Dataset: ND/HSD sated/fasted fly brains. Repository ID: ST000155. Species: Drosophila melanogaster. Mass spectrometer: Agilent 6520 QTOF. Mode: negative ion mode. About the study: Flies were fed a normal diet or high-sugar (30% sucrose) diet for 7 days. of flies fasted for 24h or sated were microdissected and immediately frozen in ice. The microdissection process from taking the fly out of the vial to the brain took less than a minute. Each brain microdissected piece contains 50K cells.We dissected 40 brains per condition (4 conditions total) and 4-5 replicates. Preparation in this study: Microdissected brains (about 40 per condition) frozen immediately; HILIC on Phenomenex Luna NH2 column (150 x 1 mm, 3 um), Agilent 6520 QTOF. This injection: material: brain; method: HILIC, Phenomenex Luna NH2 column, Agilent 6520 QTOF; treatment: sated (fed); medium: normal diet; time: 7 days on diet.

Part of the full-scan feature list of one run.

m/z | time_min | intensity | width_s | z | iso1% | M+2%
136.937 | 18.03 | 6.2e3 | 78 | 1 | 12 | -
560.140 | 18.23 | 3.6e3 | 11 | - | - | -
292.892 | 18.31 | 7.9e3 | 69 | 1 | 26 | -
233.924 | 18.35 | 3.6e3 | 56 | - | - | -
234.923 | 18.38 | 3.2e3 | 57 | - | - | -
286.912 | 18.40 | 7.7e3 | 47 | - | - | -
232.924 | 18.41 | 2.2e4 | 73 | - | - | -
310.902 | 18.45 | 4.5e3 | 50 | - | - | -
258.921 | 18.46 | 3.0e3 | 29 | 1 | 17 | -
306.076 | 18.48 | 5.0e3 | 21 | 1 | 14 | -
364.889 | 18.48 | 3.3e3 | 44 | 1 | 24 | -
288.909 | 18.51 | 3.8e3 | 46 | - | - | -
208.935 | 18.56 | 3.6e3 | 47 | - | - | -
308.099 | 18.61 | 1.3e4 | 7 | 1 | 13 | -
336.898 | 18.61 | 5.2e3 | 51 | 1 | 29 | 21
396.865 | 18.61 | 3.5e3 | 34 | 1 | 37 | -
296.038 | 18.68 | 3.7e3 | 9 | - | - | -
245.115 | 18.70 | 1.3e4 | 5 | - | - | -
259.130 | 18.70 | 8.4e3 | 6 | - | - | -
231.100 | 18.70 | 7.5e3 | 5 | - | - | -
330.166 | 18.71 | 4.4e3 | 6 | - | - | -
358.198 | 18.71 | 3.9e3 | 7 | - | - | -
344.183 | 18.71 | 3.8e3 | 8 | - | - | -
329.031 | 18.73 | 1.4e4 | 9 | 1 | 11 | -
188.057 | 18.75 | 8.0e3 | 9 | 1 | 13 | -
248.974 | 18.75 | 3.1e3 | 9 | - | - | -
344.006 | 18.78 | 6.4e3 | 9 | 1 | 14 | -
174.041 | 18.81 | 2.6e5 | 8 | 1 | 8 | 2
130.051 | 18.81 | 4.3e4 | 8 | 1 | 6 | -
114.020 | 18.81 | 5.8e3 | 9 | - | - | -
196.022 | 18.81 | 4.9e3 | 4 | - | - | -
371.070 | 18.81 | 4.5e3 | 7 | - | - | -
88.041 | 18.83 | 5.1e3 | 8 | - | - | -
156.031 | 18.83 | 5.0e3 | 9 | - | - | -
211.996 | 18.83 | 4.4e3 | 8 | - | - | -
387.044 | 18.83 | 3.0e3 | 5 | - | - | -
228.051 | 18.85 | 4.8e3 | 4 | - | - | -
121.032 | 18.90 | 3.0e3 | 6 | - | - | -
137.038 | 18.98 | 9.2e3 | 8 | - | - | -
279.047 | 18.98 | 3.2e3 | 7 | - | - | -
309.002 | 18.98 | 3.1e3 | 9 | 1 | 23 | -
133.024 | 19.00 | 8.0e4 | 8 | 1 | 5 | -
115.014 | 19.00 | 1.9e4 | 8 | 1 | 6 | -
172.968 | 19.00 | 1.4e4 | 8 | - | - | -
275.032 | 19.00 | 1.3e4 | 8 | - | - | -
236.999 | 19.00 | 9.3e3 | 8 | 1 | 12 | -
71.023 | 19.00 | 4.0e3 | 10 | - | - | -
1040.039 | 19.01 | 1.5e4 | 4 | 1 | 30 | -
982.997 | 19.01 | 6.1e3 | 4 | 1 | 20 | -
154.960 | 19.03 | 9.3e3 | 8 | - | - | -
121.039 | 19.05 | 3.7e3 | 8 | - | - | -
165.029 | 19.05 | 3.5e3 | 8 | 1 | 13 | -
186.030 | 19.10 | 4.1e3 | 6 | - | - | -
327.984 | 19.11 | 3.7e3 | 4 | - | - | -
606.075 | 19.16 | 6.7e3 | 12 | 1 | 26 | 6
363.010 | 19.18 | 7.5e3 | 9 | - | - | -
1040.039 | 19.20 | 1.3e4 | 4 | 1 | 26 | -
119.036 | 19.20 | 8.0e3 | 4 | - | - | -
216.910 | 19.25 | 9.9e3 | 26 | - | - | -
194.928 | 19.28 | 6.1e3 | 27 | - | - | -
232.884 | 19.31 | 7.3e3 | 28 | - | - | -
425.080 | 19.31 | 4.6e3 | 27 | - | - | -
523.048 | 19.31 | 3.9e3 | 22 | - | - | -
118.943 | 19.35 | 4.5e3 | 32 | - | - | -
174.938 | 19.46 | 1.9e4 | 30 | - | - | -
134.917 | 19.55 | 4.8e3 | 33 | - | - | -
1040.038 | 19.56 | 8.6e3 | 4 | 1 | 26 | -
806.986 | 19.56 | 3.3e3 | 5 | 1 | 22 | -
705.991 | 19.56 | 3.0e3 | 5 | - | - | -
290.871 | 19.63 | 3.8e3 | 30 | 1 | 14 | -
252.915 | 19.65 | 1.2e4 | 39 | - | - | -
232.921 | 19.65 | 6.4e3 | 33 | 1 | 17 | -
336.893 | 19.65 | 3.6e3 | 35 | - | - | -
292.891 | 19.66 | 3.7e3 | 22 | 1 | 26 | -
154.948 | 19.70 | 8.7e3 | 37 | - | - | -
145.015 | 19.70 | 4.3e3 | 9 | - | - | -
424.034 | 19.71 | 4.6e3 | 5 | - | - | -
565.048 | 19.71 | 3.7e3 | 7 | - | - | -
346.056 | 19.73 | 8.2e4 | 7 | 1 | 12 | 2
361.075 | 19.73 | 2.0e4 | 7 | - | - | -
459.047 | 19.73 | 5.2e3 | 7 | - | - | -
234.915 | 19.73 | 4.1e3 | 9 | - | - | -
444.029 | 19.75 | 1.6e4 | 7 | 1 | 16 | 5
121.031 | 19.81 | 2.1e5 | 30 | 1 | 8 | 1
165.020 | 19.81 | 1.9e5 | 30 | 1 | 10 | 1
77.041 | 19.81 | 1.3e4 | 34 | - | - | -
236.023 | 20.06 | 1.3e4 | 10 | 1 | 14 | 9
174.949 | 20.08 | 1.2e4 | 34 | - | - | -
386.034 | 20.11 | 4.0e3 | 11 | 1 | 17 | -
386.032 | 20.13 | 3.6e3 | 8 | 1 | 18 | -
611.144 | 20.33 | 9.0e3 | 9 | 1 | 26 | 20
272.882 | 20.34 | 6.8e3 | 11 | 1 | 21 | 31
194.907 | 20.39 | 4.4e3 | 17 | - | - | -
1040.037 | 20.44 | 8.0e3 | 4 | 1 | 26 | -
173.958 | 20.56 | 3.8e3 | 34 | - | - | -
362.051 | 20.58 | 1.2e4 | 12 | 1 | 12 | 3
275.090 | 20.89 | 3.7e3 | 9 | 1 | 15 | -
286.912 | 20.94 | 3.1e3 | 52 | - | - | -
210.917 | 20.96 | 4.2e3 | 69 | - | - | -
132.936 | 20.96 | 3.3e3 | 255 | - | - | -
